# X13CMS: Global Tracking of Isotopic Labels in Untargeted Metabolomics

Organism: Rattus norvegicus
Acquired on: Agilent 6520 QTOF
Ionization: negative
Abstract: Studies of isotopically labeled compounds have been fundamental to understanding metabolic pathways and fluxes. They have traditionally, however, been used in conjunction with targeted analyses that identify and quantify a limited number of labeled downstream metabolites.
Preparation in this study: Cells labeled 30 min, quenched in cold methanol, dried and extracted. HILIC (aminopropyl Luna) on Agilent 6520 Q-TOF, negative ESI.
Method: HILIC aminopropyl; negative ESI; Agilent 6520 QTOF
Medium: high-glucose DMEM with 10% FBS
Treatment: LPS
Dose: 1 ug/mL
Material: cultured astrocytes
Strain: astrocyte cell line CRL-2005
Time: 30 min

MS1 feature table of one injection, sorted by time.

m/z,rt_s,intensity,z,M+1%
156.968,1165,2.7e3,-,-
372.849,1165,2.5e3,-,-
762.811,1165,2.4e3,-,-
316.888,1166,8.8e3,-,-
230.064,1166,3.2e3,-,-
365.051,1166,2.9e3,-,-
596.810,1166,2.7e3,-,-
296.925,1166,2.5e3,-,-
454.851,1166,2.3e3,-,-
484.970,1167,2.6e3,-,-
562.895,1168,5.8e3,-,-
145.998,1168,4.3e3,-,-
760.812,1168,2.9e3,-,-
514.806,1168,2.6e3,-,-
456.852,1169,3.1e3,-,-
680.816,1169,2.7e3,-,-
656.773,1169,2.5e3,-,-
622.853,1169,2.5e3,-,-
599.942,1170,2.8e3,-,-
704.858,1170,2.7e3,-,-
808.875,1170,2.6e3,-,-
314.890,1171,9.2e3,-,-
374.847,1171,3.3e3,-,-
784.837,1171,2.4e3,-,-
288.072,1172,4.0e3,-,-
345.004,1173,6.2e3,-,-
402.961,1173,4.0e3,-,-
540.874,1173,2.4e3,-,-
668.924,1174,3.1e3,-,-
230.060,1174,2.8e3,-,-
242.074,1174,5.8e3,-,-
276.061,1175,2.8e3,-,-
94.979,1176,7.1e3,-,-
221.051,1177,7.6e3,-,-
426.993,1177,5.1e3,-,-
730.927,1177,2.8e3,-,-
281.246,1177,2.7e3,-,-
257.073,1177,2.5e3,-,-
788.876,1177,2.4e3,-,-
331.122,1178,6.2e3,-,-
682.846,1178,2.5e3,-,-
474.065,1178,2.4e3,-,-
648.936,1179,3.7e3,-,-
368.101,1179,2.8e3,-,-
622.889,1179,2.8e3,-,-
670.982,1180,4.5e3,-,-
344.064,1180,2.9e3,-,-
706.887,1180,2.8e3,-,-
495.050,1180,2.4e3,-,-
555.071,1181,9.2e3,1,23
217.029,1181,9.1e3,-,-
637.072,1181,5.6e3,-,-
695.026,1181,5.1e3,-,-
590.982,1181,4.4e3,-,-
646.936,1181,3.8e3,-,-
719.070,1181,3.4e3,-,-
540.885,1181,3.3e3,-,-
764.849,1181,2.8e3,-,-
156.969,1181,2.6e3,-,-
130.957,1182,5.3e3,-,-
484.947,1182,4.2e3,-,-
216.036,1182,2.6e3,-,-
613.028,1183,6.4e3,-,-
564.935,1183,4.5e3,-,-
371.142,1183,4.2e3,-,-
752.953,1183,2.9e3,-,-
358.132,1183,2.8e3,-,-
566.938,1184,4.4e3,-,-
413.049,1184,4.3e3,-,-
542.896,1184,3.3e3,-,-
610.727,1184,2.6e3,-,-
482.936,1185,4.8e3,-,-
392.071,1185,3.8e3,-,-
307.011,1185,3.6e3,-,-
624.893,1185,3.3e3,-,-
615.021,1185,3.0e3,-,-
471.011,1185,3.0e3,-,-
450.101,1185,2.4e3,-,-
508.983,1186,5.6e3,-,-
319.020,1186,3.1e3,-,-
728.927,1186,3.0e3,-,-
684.864,1186,2.4e3,-,-
553.007,1186,2.2e3,-,-
588.983,1187,5.6e3,-,-
389.008,1187,4.4e3,-,-
304.059,1187,2.6e3,-,-
742.821,1187,2.4e3,-,-
531.027,1188,9.3e3,1,22
261.052,1188,8.6e3,-,-
426.983,1189,6.5e3,-,-
331.048,1189,4.4e3,-,-
672.978,1189,3.3e3,-,-
708.925,1189,2.5e3,-,-
404.939,1189,2.2e3,-,-
506.982,1190,7.5e3,1,20
732.968,1190,2.8e3,-,-
736.998,1190,2.2e3,-,-
424.980,1190,9.9e3,-,-
710.934,1190,3.3e3,-,-
537.068,1190,3.1e3,-,-
